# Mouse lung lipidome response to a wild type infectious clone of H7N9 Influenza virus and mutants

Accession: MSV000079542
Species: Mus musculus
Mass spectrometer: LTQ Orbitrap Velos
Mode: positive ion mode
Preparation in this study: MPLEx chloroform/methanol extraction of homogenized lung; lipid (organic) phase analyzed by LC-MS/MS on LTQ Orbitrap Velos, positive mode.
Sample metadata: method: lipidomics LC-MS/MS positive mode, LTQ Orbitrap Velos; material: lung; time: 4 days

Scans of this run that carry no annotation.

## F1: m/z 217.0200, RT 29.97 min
| m/z | rel. int. |
|---|---|
| 105.063 | 4 |
| 109.074 | 7 |
| 111.000 | 9 |
| 128.961 | 5 |
| 147.109 | 6 |
| 155.069 | 35 |
| 157.106 | 97 |
| 171.004 | 6 |
| 172.082 | 4 |
| 173.018 | 68 |
| 175.940 | 100 |
| 183.203 | 5 |
| 199.075 | 77 |
| 200.058 | 17 |

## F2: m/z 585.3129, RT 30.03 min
| m/z | rel. int. |
|---|---|
| 194.950 | 100 |
| 267.214 | 8 |
| 301.079 | 8 |
| 372.219 | 10 |
| 374.217 | 8 |
| 379.360 | 13 |
| 394.878 | 6 |
| 429.483 | 7 |
| 455.339 | 7 |
| 487.357 | 6 |
| 504.560 | 15 |
| 509.124 | 9 |
| 522.482 | 39 |
| 523.531 | 7 |
| 525.391 | 19 |
| 527.421 | 18 |
| 539.575 | 14 |
| 540.333 | 18 |
| 541.361 | 13 |
| 555.529 | 7 |
| 567.375 | 48 |
| 568.405 | 13 |

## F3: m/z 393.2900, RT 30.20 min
| m/z | rel. int. |
|---|---|
| 113.089 | 32 |
| 114.118 | 19 |
| 115.113 | 6 |
| 148.980 | 63 |
| 149.963 | 69 |
| 150.963 | 45 |
| 154.897 | 17 |
| 167.027 | 13 |
| 168.004 | 10 |
| 168.990 | 13 |
| 261.279 | 10 |
| 262.170 | 19 |
| 263.144 | 20 |
| 279.212 | 20 |
| 280.146 | 62 |
| 281.188 | 100 |
| 375.334 | 27 |

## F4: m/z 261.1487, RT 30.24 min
| m/z | rel. int. |
|---|---|
| 108.941 | 5 |
| 129.130 | 6 |
| 147.145 | 5 |
| 149.159 | 5 |
| 155.092 | 6 |
| 159.053 | 4 |
| 161.135 | 4 |
| 179.080 | 11 |
| 187.182 | 22 |
| 189.057 | 10 |
| 201.141 | 36 |
| 202.082 | 16 |
| 205.060 | 9 |
| 215.275 | 12 |
| 218.149 | 12 |
| 219.255 | 5 |
| 220.103 | 10 |
| 225.145 | 16 |
| 233.238 | 7 |
| 243.178 | 100 |
| 244.106 | 22 |

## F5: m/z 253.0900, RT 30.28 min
| m/z | rel. int. |
|---|---|
| 168.938 | 8 |
| 177.090 | 6 |
| 179.077 | 8 |
| 193.078 | 22 |
| 194.192 | 4 |
| 194.998 | 44 |
| 197.180 | 9 |
| 207.244 | 11 |
| 210.086 | 5 |
| 210.967 | 72 |
| 217.159 | 23 |
| 225.159 | 4 |
| 235.163 | 100 |

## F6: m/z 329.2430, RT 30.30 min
| m/z | rel. int. |
|---|---|
| 175.020 | 14 |
| 177.042 | 8 |
| 182.983 | 6 |
| 187.073 | 6 |
| 250.930 | 62 |
| 252.933 | 100 |
| 253.903 | 6 |
| 255.149 | 8 |
| 266.190 | 4 |
| 268.330 | 17 |
| 269.208 | 8 |
| 284.135 | 12 |
| 311.176 | 41 |
| 312.173 | 10 |

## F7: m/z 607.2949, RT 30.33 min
| m/z | rel. int. |
|---|---|
| 216.933 | 14 |
| 323.171 | 21 |
| 413.250 | 100 |

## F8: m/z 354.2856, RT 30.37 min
| m/z | rel. int. |
|---|---|
| 103.051 | 100 |
| 175.063 | 70 |
| 266.960 | 9 |
| 309.253 | 5 |
| 336.334 | 12 |
| 337.199 | 35 |

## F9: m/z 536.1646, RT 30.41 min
| m/z | rel. int. |
|---|---|
| 147.066 | 6 |
| 149.045 | 62 |
| 167.056 | 14 |
| 221.084 | 12 |
| 223.064 | 10 |
| 225.043 | 5 |
| 239.095 | 6 |
| 281.052 | 82 |
| 299.062 | 100 |
| 326.966 | 8 |
| 341.019 | 10 |
| 344.977 | 28 |
| 359.029 | 15 |
| 415.037 | 41 |

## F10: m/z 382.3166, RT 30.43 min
| m/z | rel. int. |
|---|---|
| 93.890 | 4 |
| 97.102 | 5 |
| 103.076 | 100 |
| 217.007 | 4 |
| 222.149 | 7 |
| 314.888 | 5 |
| 323.226 | 98 |
| 330.060 | 4 |
| 341.237 | 63 |
| 382.314 | 13 |

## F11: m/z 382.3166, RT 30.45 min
| m/z | rel. int. |
|---|---|
| 103.045 | 100 |
| 175.100 | 45 |
| 294.280 | 5 |
| 308.268 | 4 |
| 319.236 | 4 |
| 322.242 | 8 |
| 323.273 | 41 |
| 324.218 | 5 |
| 337.143 | 23 |
| 338.046 | 5 |
| 341.235 | 36 |
| 364.293 | 36 |
| 365.292 | 13 |

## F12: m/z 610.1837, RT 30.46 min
| m/z | rel. int. |
|---|---|
| 149.045 | 17 |
| 221.084 | 29 |
| 239.095 | 12 |
| 281.051 | 14 |
| 285.010 | 30 |
| 299.062 | 18 |
| 344.976 | 4 |
| 355.070 | 100 |
| 400.985 | 11 |
| 415.037 | 11 |
| 418.996 | 5 |

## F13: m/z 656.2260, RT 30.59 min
| m/z | rel. int. |
|---|---|
| 207.014 | 7 |
| 223.074 | 24 |
| 355.091 | 38 |
| 371.109 | 100 |
| 429.196 | 4 |
| 445.173 | 33 |
| 593.231 | 36 |
| 638.664 | 7 |

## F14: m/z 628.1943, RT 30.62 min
| m/z | rel. int. |
|---|---|
| 222.977 | 8 |
| 269.253 | 8 |
| 341.280 | 100 |
| 342.268 | 43 |
| 343.414 | 4 |
| 355.303 | 4 |
| 371.128 | 5 |
| 445.259 | 5 |
| 523.152 | 5 |
| 547.495 | 7 |
| 564.527 | 5 |
| 565.491 | 15 |
| 567.945 | 4 |
| 570.280 | 4 |
| 583.126 | 10 |
| 593.359 | 5 |
| 609.549 | 6 |
| 610.454 | 22 |
| 611.436 | 15 |

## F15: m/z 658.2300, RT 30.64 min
| m/z | rel. int. |
|---|---|
| 207.072 | 7 |
| 209.006 | 7 |
| 223.066 | 32 |
| 224.008 | 8 |
| 224.997 | 9 |
| 297.174 | 9 |
| 299.027 | 8 |
| 355.097 | 21 |
| 356.160 | 8 |
| 357.136 | 31 |
| 371.142 | 64 |
| 372.125 | 34 |
| 373.069 | 100 |
| 446.187 | 15 |
| 447.106 | 43 |
| 517.224 | 8 |
| 577.453 | 12 |
| 595.275 | 64 |
| 598.747 | 6 |
| 612.825 | 11 |
| 640.393 | 31 |
| 641.415 | 36 |

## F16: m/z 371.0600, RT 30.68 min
| m/z | rel. int. |
|---|---|
| 116.968 | 15 |
| 195.036 | 100 |
| 268.950 | 8 |
| 310.997 | 10 |
| 329.008 | 11 |
| 353.044 | 4 |
| 371.055 | 6 |

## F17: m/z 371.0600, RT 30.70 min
| m/z | rel. int. |
|---|---|
| 111.113 | 5 |
| 129.009 | 25 |
| 147.030 | 23 |
| 195.020 | 25 |
| 241.117 | 22 |
| 259.177 | 76 |
| 268.733 | 7 |
| 294.977 | 15 |
| 311.127 | 13 |
| 325.260 | 6 |
| 329.028 | 100 |
| 353.088 | 25 |
| 355.075 | 32 |

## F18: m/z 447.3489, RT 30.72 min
| m/z | rel. int. |
|---|---|
| 85.112 | 19 |
| 99.075 | 16 |
| 141.006 | 72 |
| 149.150 | 5 |
| 288.314 | 16 |
| 289.099 | 100 |
| 307.204 | 37 |
| 335.176 | 5 |
| 402.196 | 14 |
| 429.398 | 30 |
| 430.422 | 9 |
| 431.079 | 82 |

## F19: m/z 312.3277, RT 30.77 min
| m/z | rel. int. |
|---|---|
| 118.148 | 7 |
| 123.075 | 9 |
| 152.193 | 9 |
| 165.130 | 8 |
| 183.070 | 21 |
| 186.146 | 7 |
| 207.072 | 7 |
| 226.995 | 9 |
| 234.229 | 7 |
| 239.118 | 9 |
| 240.153 | 8 |
| 249.179 | 10 |
| 252.129 | 14 |
| 253.212 | 19 |
| 254.148 | 12 |
| 255.072 | 11 |
| 267.252 | 71 |
| 270.181 | 18 |
| 276.305 | 21 |
| 284.293 | 7 |
| 294.198 | 100 |
| 295.156 | 59 |

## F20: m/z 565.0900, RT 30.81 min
| m/z | rel. int. |
|---|---|
| 253.103 | 6 |
| 342.142 | 4 |
| 371.015 | 100 |
| 477.062 | 7 |
| 489.291 | 5 |
| 491.441 | 5 |
| 503.402 | 5 |
| 504.607 | 10 |
| 505.386 | 17 |
| 507.224 | 8 |
| 519.317 | 6 |
| 520.616 | 5 |
| 529.114 | 8 |
| 546.529 | 15 |
| 547.486 | 25 |
| 548.380 | 11 |

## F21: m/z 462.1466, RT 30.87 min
| m/z | rel. int. |
|---|---|
| 399.210 | 10 |
| 417.288 | 7 |
| 443.331 | 6 |
| 444.437 | 19 |
| 445.120 | 100 |

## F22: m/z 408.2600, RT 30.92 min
| m/z | rel. int. |
|---|---|
| 97.113 | 9 |
| 99.054 | 7 |
| 111.058 | 5 |
| 113.075 | 5 |
| 115.066 | 4 |
| 123.028 | 10 |
| 215.155 | 5 |
| 251.052 | 6 |
| 277.316 | 5 |
| 278.117 | 14 |
| 295.212 | 10 |
| 296.153 | 17 |
| 345.207 | 30 |
| 348.160 | 6 |
| 349.174 | 7 |
| 350.241 | 5 |
| 362.351 | 6 |
| 363.273 | 100 |
| 364.972 | 4 |
| 390.205 | 56 |
| 391.323 | 16 |

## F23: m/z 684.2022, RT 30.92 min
| m/z | rel. int. |
|---|---|
| 147.066 | 5 |
| 149.045 | 50 |
| 167.056 | 9 |
| 209.012 | 4 |
| 221.085 | 47 |
| 223.065 | 5 |
| 225.043 | 42 |
| 239.096 | 20 |
| 266.999 | 6 |
| 281.051 | 15 |
| 285.010 | 35 |
| 299.062 | 22 |
| 324.988 | 10 |
| 341.018 | 69 |
| 355.070 | 29 |
| 359.029 | 100 |
| 400.985 | 14 |
| 418.994 | 7 |

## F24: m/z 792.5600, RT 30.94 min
| m/z | rel. int. |
|---|---|
| 132.008 | 6 |
| 139.973 | 5 |
| 166.876 | 5 |
| 172.005 | 5 |
| 184.073 | 100 |
| 232.295 | 6 |
| 237.004 | 5 |
| 240.292 | 5 |
| 247.034 | 5 |
| 264.238 | 5 |
| 465.239 | 19 |
| 509.205 | 16 |
| 544.357 | 6 |
| 550.744 | 7 |
| 607.557 | 39 |

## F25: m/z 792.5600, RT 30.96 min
| m/z | rel. int. |
|---|---|
| 605.558 | 14 |
| 606.605 | 19 |
| 607.607 | 100 |
| 651.604 | 7 |
| 774.637 | 6 |

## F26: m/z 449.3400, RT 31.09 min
| m/z | rel. int. |
|---|---|
| 123.109 | 9 |
| 140.944 | 6 |
| 155.008 | 7 |
| 195.066 | 7 |
| 285.045 | 9 |
| 289.217 | 6 |
| 291.153 | 6 |
| 295.207 | 5 |
| 351.321 | 6 |
| 361.177 | 9 |
| 386.426 | 10 |
| 389.262 | 33 |
| 390.111 | 7 |
| 391.032 | 7 |
| 403.389 | 6 |
| 404.159 | 35 |
| 405.279 | 7 |
| 407.273 | 8 |
| 413.265 | 16 |
| 431.270 | 100 |
| 432.242 | 18 |
| 433.135 | 18 |

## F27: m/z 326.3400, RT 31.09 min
| m/z | rel. int. |
|---|---|
| 325.985 | 4 |
| 326.174 | 1 |
| 326.205 | 1 |
| 326.226 | 1 |
| 326.240 | 1 |
| 326.261 | 1 |
| 326.277 | 1 |
| 326.299 | 1 |
| 326.342 | 100 |

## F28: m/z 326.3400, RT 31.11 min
| m/z | rel. int. |
|---|---|
| 163.151 | 7 |
| 175.026 | 4 |
| 239.252 | 3 |
| 250.967 | 72 |
| 252.131 | 3 |
| 266.116 | 4 |
| 267.266 | 5 |
| 268.243 | 4 |
| 281.166 | 14 |
| 284.320 | 8 |
| 290.282 | 3 |
| 308.268 | 28 |
| 309.236 | 18 |
| 326.340 | 100 |

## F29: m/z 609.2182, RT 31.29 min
| m/z | rel. int. |
|---|---|
| 195.019 | 22 |
| 267.118 | 21 |
| 355.146 | 44 |
| 356.208 | 19 |
| 461.449 | 19 |
| 473.117 | 19 |
| 511.613 | 21 |
| 523.449 | 24 |
| 533.604 | 23 |
| 535.560 | 30 |
| 546.363 | 46 |
| 549.488 | 16 |
| 550.729 | 18 |
| 551.372 | 40 |
| 563.533 | 50 |
| 564.637 | 26 |
| 565.545 | 24 |
| 566.366 | 16 |
| 574.394 | 19 |
| 590.548 | 26 |
| 591.359 | 100 |
| 592.307 | 42 |

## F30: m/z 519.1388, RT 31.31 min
| m/z | rel. int. |
|---|---|
| 147.066 | 7 |
| 149.045 | 80 |
| 167.055 | 14 |
| 221.084 | 10 |
| 223.065 | 6 |
| 225.043 | 12 |
| 239.095 | 7 |
| 281.051 | 78 |
| 299.062 | 100 |
| 326.966 | 10 |
| 341.018 | 8 |
| 344.977 | 37 |
| 359.031 | 7 |

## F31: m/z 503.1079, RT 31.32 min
| m/z | rel. int. |
|---|---|
| 147.066 | 8 |
| 149.045 | 100 |
| 167.056 | 21 |
| 221.084 | 19 |
| 239.095 | 11 |
| 281.052 | 59 |
| 299.062 | 75 |
| 326.966 | 12 |
| 341.018 | 13 |
| 344.977 | 49 |
| 359.029 | 18 |
| 415.037 | 38 |

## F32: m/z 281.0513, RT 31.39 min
| m/z | rel. int. |
|---|---|
| 123.084 | 5 |
| 207.156 | 6 |
| 221.093 | 56 |
| 225.157 | 9 |
| 237.133 | 4 |
| 239.196 | 8 |
| 245.205 | 15 |
| 263.143 | 100 |
| 264.130 | 12 |
| 281.054 | 7 |

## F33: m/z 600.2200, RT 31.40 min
| m/z | rel. int. |
|---|---|
| 373.038 | 20 |
| 374.103 | 12 |
| 375.051 | 17 |
| 507.161 | 7 |
| 522.208 | 13 |
| 523.122 | 100 |

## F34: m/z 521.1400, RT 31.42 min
| m/z | rel. int. |
|---|---|
| 281.007 | 22 |
| 281.974 | 12 |
| 282.991 | 29 |
| 502.456 | 5 |
| 503.398 | 5 |
| 505.059 | 100 |

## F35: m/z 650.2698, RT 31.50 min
| m/z | rel. int. |
|---|---|
| 184.055 | 19 |
| 349.888 | 19 |
| 371.207 | 17 |
| 463.682 | 17 |
| 465.423 | 19 |
| 517.622 | 21 |
| 518.990 | 24 |
| 551.674 | 16 |
| 555.103 | 10 |
| 562.997 | 14 |
| 573.468 | 17 |
| 574.356 | 12 |
| 587.627 | 20 |
| 589.537 | 12 |
| 590.411 | 23 |
| 592.326 | 20 |
| 604.571 | 17 |
| 605.519 | 54 |
| 606.496 | 11 |
| 614.557 | 14 |
| 632.417 | 100 |
| 633.351 | 22 |

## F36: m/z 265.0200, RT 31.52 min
| m/z | rel. int. |
|---|---|
| 95.108 | 5 |
| 149.128 | 16 |
| 151.165 | 4 |
| 173.201 | 5 |
| 177.136 | 5 |
| 183.234 | 7 |
| 193.159 | 6 |
| 204.229 | 5 |
| 205.155 | 9 |
| 206.093 | 8 |
| 207.137 | 8 |
| 219.141 | 10 |
| 220.134 | 5 |
| 223.253 | 9 |
| 229.195 | 13 |
| 247.197 | 100 |
| 247.940 | 11 |

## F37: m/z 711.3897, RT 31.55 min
| m/z | rel. int. |
|---|---|
| 309.040 | 6 |
| 374.184 | 6 |
| 425.733 | 9 |
| 431.191 | 8 |
| 438.457 | 6 |
| 460.021 | 7 |
| 526.445 | 8 |
| 533.348 | 7 |
| 544.972 | 9 |
| 579.520 | 7 |
| 594.138 | 6 |
| 613.489 | 32 |
| 624.546 | 15 |
| 648.700 | 7 |
| 651.603 | 6 |
| 653.416 | 100 |
| 654.228 | 6 |
| 665.616 | 8 |
| 666.490 | 8 |
| 675.316 | 11 |
| 693.432 | 34 |
| 694.366 | 12 |

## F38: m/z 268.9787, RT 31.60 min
| m/z | rel. int. |
|---|---|
| 123.021 | 5 |
| 137.155 | 5 |
| 187.007 | 6 |
| 209.159 | 4 |
| 213.134 | 10 |
| 223.227 | 5 |
| 233.146 | 17 |
| 251.119 | 100 |

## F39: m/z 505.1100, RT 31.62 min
| m/z | rel. int. |
|---|---|
| 147.065 | 7 |
| 149.045 | 100 |
| 150.044 | 15 |
| 151.042 | 28 |
| 167.056 | 26 |
| 169.052 | 5 |
| 221.085 | 14 |
| 223.080 | 8 |
| 239.095 | 8 |
| 281.051 | 36 |
| 282.052 | 12 |
| 283.048 | 35 |
| 299.062 | 41 |
| 300.062 | 20 |
| 301.059 | 54 |
| 328.964 | 11 |
| 343.016 | 11 |
| 344.976 | 18 |
| 345.977 | 11 |
| 346.974 | 46 |
| 361.026 | 19 |
| 417.036 | 32 |

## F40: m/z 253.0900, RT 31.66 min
| m/z | rel. int. |
|---|---|
| 123.034 | 5 |
| 149.078 | 5 |
| 169.055 | 17 |
| 175.123 | 8 |
| 193.165 | 31 |
| 193.900 | 4 |
| 195.046 | 93 |
| 197.182 | 12 |
| 211.008 | 100 |
| 217.153 | 16 |
| 235.172 | 97 |
| 236.170 | 9 |

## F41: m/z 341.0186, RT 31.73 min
| m/z | rel. int. |
|---|---|
| 109.083 | 17 |
| 113.153 | 10 |
| 139.080 | 12 |
| 253.288 | 12 |
| 259.083 | 13 |
| 261.292 | 10 |
| 263.191 | 11 |
| 267.214 | 54 |
| 280.211 | 19 |
| 281.171 | 77 |
| 283.019 | 10 |
| 285.249 | 19 |
| 295.246 | 20 |
| 296.324 | 22 |
| 297.117 | 17 |
| 299.336 | 44 |
| 305.224 | 21 |
| 322.347 | 34 |
| 323.141 | 100 |
| 324.200 | 19 |
| 325.024 | 54 |
| 326.015 | 62 |

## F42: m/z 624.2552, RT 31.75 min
| m/z | rel. int. |
|---|---|
| 221.222 | 23 |
| 295.114 | 17 |
| 369.209 | 18 |
| 392.363 | 11 |
| 431.328 | 10 |
| 439.344 | 81 |
| 443.220 | 12 |
| 481.392 | 14 |
| 483.506 | 10 |
| 484.460 | 9 |
| 519.081 | 18 |
| 520.223 | 11 |
| 533.510 | 9 |
| 536.124 | 8 |
| 543.551 | 35 |
| 561.399 | 68 |
| 563.349 | 9 |
| 579.454 | 49 |
| 593.684 | 11 |
| 605.370 | 12 |
| 606.458 | 100 |
| 607.413 | 55 |

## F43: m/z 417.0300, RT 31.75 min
| m/z | rel. int. |
|---|---|
| 327.966 | 5 |
| 328.964 | 25 |
| 344.976 | 12 |
| 345.977 | 9 |
| 346.975 | 84 |
| 417.036 | 100 |

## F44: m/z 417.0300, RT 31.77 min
| m/z | rel. int. |
|---|---|
| 269.217 | 9 |
| 311.134 | 7 |
| 312.104 | 6 |
| 318.166 | 6 |
| 327.021 | 16 |
| 328.126 | 20 |
| 328.948 | 100 |
| 329.879 | 10 |
| 335.186 | 7 |
| 347.016 | 7 |
| 353.294 | 10 |
| 354.189 | 14 |
| 355.279 | 7 |
| 357.332 | 11 |
| 361.001 | 6 |
| 371.389 | 57 |
| 372.244 | 99 |
| 375.319 | 11 |
| 381.165 | 15 |
| 399.381 | 74 |
| 400.217 | 15 |
| 401.025 | 10 |

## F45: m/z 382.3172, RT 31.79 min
| m/z | rel. int. |
|---|---|
| 103.079 | 100 |
| 175.028 | 51 |
| 337.123 | 28 |
| 341.249 | 5 |
| 364.271 | 21 |
| 365.285 | 12 |

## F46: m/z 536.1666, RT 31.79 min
| m/z | rel. int. |
|---|---|
| 149.045 | 57 |
| 167.056 | 12 |
| 221.084 | 11 |
| 223.064 | 12 |
| 239.095 | 5 |
| 281.052 | 83 |
| 299.062 | 100 |
| 326.966 | 6 |
| 341.018 | 11 |
| 344.977 | 24 |
| 359.029 | 16 |
| 415.037 | 49 |

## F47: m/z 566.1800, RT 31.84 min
| m/z | rel. int. |
|---|---|
| 184.039 | 15 |
| 223.042 | 4 |
| 281.042 | 18 |
| 297.075 | 9 |
| 299.119 | 14 |
| 371.082 | 8 |
| 372.134 | 9 |
| 468.458 | 9 |
| 503.413 | 10 |
| 507.554 | 5 |
| 521.028 | 100 |
| 522.157 | 5 |
| 530.411 | 5 |
| 547.544 | 17 |
| 548.435 | 54 |
| 549.576 | 5 |

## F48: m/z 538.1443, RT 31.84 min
| m/z | rel. int. |
|---|---|
| 104.107 | 100 |
| 147.066 | 6 |
| 149.045 | 44 |
| 150.044 | 7 |
| 151.041 | 13 |
| 167.056 | 9 |
| 184.074 | 18 |
| 221.085 | 7 |
| 223.067 | 6 |
| 281.052 | 40 |
| 282.052 | 14 |
| 283.049 | 36 |
| 299.062 | 40 |
| 300.063 | 22 |
| 301.059 | 48 |
| 343.018 | 5 |
| 346.973 | 17 |
| 359.030 | 5 |
| 361.029 | 8 |
| 415.039 | 5 |
| 416.037 | 6 |
| 417.036 | 34 |

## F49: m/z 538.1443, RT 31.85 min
| m/z | rel. int. |
|---|---|
| 281.015 | 8 |
| 282.029 | 5 |
| 282.996 | 10 |
| 493.380 | 6 |
| 505.103 | 29 |
| 519.758 | 6 |
| 521.073 | 100 |

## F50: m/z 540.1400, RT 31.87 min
| m/z | rel. int. |
|---|---|
| 283.065 | 7 |
| 459.495 | 7 |
| 477.327 | 32 |
| 479.344 | 10 |
| 494.438 | 4 |
| 495.409 | 21 |
| 507.115 | 17 |
| 523.073 | 100 |

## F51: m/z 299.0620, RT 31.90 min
| m/z | rel. int. |
|---|---|
| 95.086 | 77 |
| 99.924 | 49 |
| 109.101 | 100 |
| 111.045 | 81 |
| 119.912 | 43 |
| 142.891 | 51 |
| 151.025 | 73 |
| 235.104 | 49 |
| 235.118 | 48 |
| 242.150 | 55 |
| 268.261 | 58 |
| 271.200 | 54 |
| 281.189 | 78 |
| 287.145 | 52 |

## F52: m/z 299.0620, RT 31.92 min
| m/z | rel. int. |
|---|---|
| 131.111 | 5 |
| 143.169 | 4 |
| 162.968 | 8 |
| 169.216 | 7 |
| 183.146 | 5 |
| 197.091 | 8 |
| 199.142 | 26 |
| 211.177 | 6 |
| 217.135 | 7 |
| 225.046 | 6 |
| 236.264 | 7 |
| 239.106 | 30 |
| 240.126 | 7 |
| 253.178 | 16 |
| 254.263 | 30 |
| 255.200 | 4 |
| 263.267 | 13 |
| 264.280 | 9 |
| 271.077 | 11 |
| 281.191 | 100 |
| 282.253 | 17 |
| 283.196 | 28 |

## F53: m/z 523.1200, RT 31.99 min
| m/z | rel. int. |
|---|---|
| 184.145 | 9 |
| 223.005 | 26 |
| 224.018 | 9 |
| 225.017 | 21 |
| 281.000 | 32 |
| 282.009 | 19 |
| 283.046 | 64 |
| 297.058 | 16 |
| 298.139 | 8 |
| 299.053 | 36 |
| 301.142 | 12 |
| 459.333 | 17 |
| 460.391 | 20 |
| 463.327 | 8 |
| 477.453 | 18 |
| 478.362 | 16 |
| 481.328 | 9 |
| 487.492 | 12 |
| 504.368 | 43 |
| 505.288 | 100 |
| 506.407 | 15 |
| 507.091 | 19 |

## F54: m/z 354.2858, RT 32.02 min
| m/z | rel. int. |
|---|---|
| 103.034 | 100 |
| 175.001 | 74 |
| 266.941 | 10 |
| 309.133 | 6 |
| 336.208 | 10 |
| 337.197 | 35 |

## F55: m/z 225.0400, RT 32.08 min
| m/z | rel. int. |
|---|---|
| 123.166 | 6 |
| 141.094 | 9 |
| 149.150 | 5 |
| 153.184 | 4 |
| 165.122 | 22 |
| 167.176 | 5 |
| 179.097 | 17 |
| 183.131 | 32 |
| 189.179 | 4 |
| 197.227 | 6 |
| 207.118 | 98 |
| 208.107 | 7 |
| 208.981 | 100 |
| 211.048 | 8 |

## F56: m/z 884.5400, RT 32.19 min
| m/z | rel. int. |
|---|---|
| 699.546 | 18 |
| 797.544 | 100 |
| 798.441 | 11 |
| 821.547 | 4 |
| 866.579 | 22 |

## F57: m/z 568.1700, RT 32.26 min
| m/z | rel. int. |
|---|---|
| 299.191 | 12 |
| 371.116 | 11 |
| 383.439 | 7 |
| 395.356 | 4 |
| 422.404 | 4 |
| 487.427 | 4 |
| 505.349 | 14 |
| 519.146 | 27 |
| 522.213 | 7 |
| 523.242 | 100 |
| 550.492 | 10 |

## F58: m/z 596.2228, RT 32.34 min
| m/z | rel. int. |
|---|---|
| 355.072 | 5 |
| 371.076 | 47 |
| 503.112 | 9 |
| 519.125 | 100 |
| 533.418 | 10 |
| 551.572 | 8 |
| 578.463 | 8 |
| 579.510 | 44 |

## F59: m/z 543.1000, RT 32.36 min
| m/z | rel. int. |
|---|---|
| 281.228 | 10 |
| 283.134 | 10 |
| 337.233 | 11 |
| 411.287 | 11 |
| 444.373 | 13 |
| 455.256 | 12 |
| 461.365 | 11 |
| 468.393 | 13 |
| 479.315 | 12 |
| 480.461 | 16 |
| 482.798 | 17 |
| 483.438 | 9 |
| 485.252 | 12 |
| 496.376 | 17 |
| 498.346 | 16 |
| 507.397 | 9 |
| 508.361 | 15 |
| 511.375 | 39 |
| 513.004 | 9 |
| 524.584 | 44 |
| 525.446 | 100 |
| 526.302 | 39 |

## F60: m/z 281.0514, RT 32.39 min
| m/z | rel. int. |
|---|---|
| 207.143 | 4 |
| 221.189 | 100 |
| 222.077 | 9 |
| 223.225 | 6 |
| 245.240 | 11 |
| 263.220 | 66 |
| 264.245 | 5 |

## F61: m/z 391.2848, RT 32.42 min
| m/z | rel. int. |
|---|---|
| 113.050 | 34 |
| 148.944 | 100 |
| 166.951 | 24 |
| 260.963 | 25 |
| 279.075 | 99 |
| 373.308 | 5 |

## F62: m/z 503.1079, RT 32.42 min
| m/z | rel. int. |
|---|---|
| 147.066 | 9 |
| 149.045 | 100 |
| 167.056 | 20 |
| 221.084 | 19 |
| 239.095 | 9 |
| 281.051 | 74 |
| 299.062 | 89 |
| 326.966 | 13 |
| 341.019 | 12 |
| 344.977 | 43 |
| 359.029 | 21 |
| 415.037 | 39 |

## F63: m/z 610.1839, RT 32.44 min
| m/z | rel. int. |
|---|---|
| 149.045 | 43 |
| 167.056 | 9 |
| 221.085 | 57 |
| 225.043 | 7 |
| 239.095 | 27 |
| 267.000 | 18 |
| 281.051 | 33 |
| 285.010 | 100 |
| 299.062 | 45 |
| 326.966 | 4 |
| 344.977 | 15 |
| 355.070 | 93 |
| 400.985 | 27 |
| 415.037 | 9 |
| 418.997 | 15 |
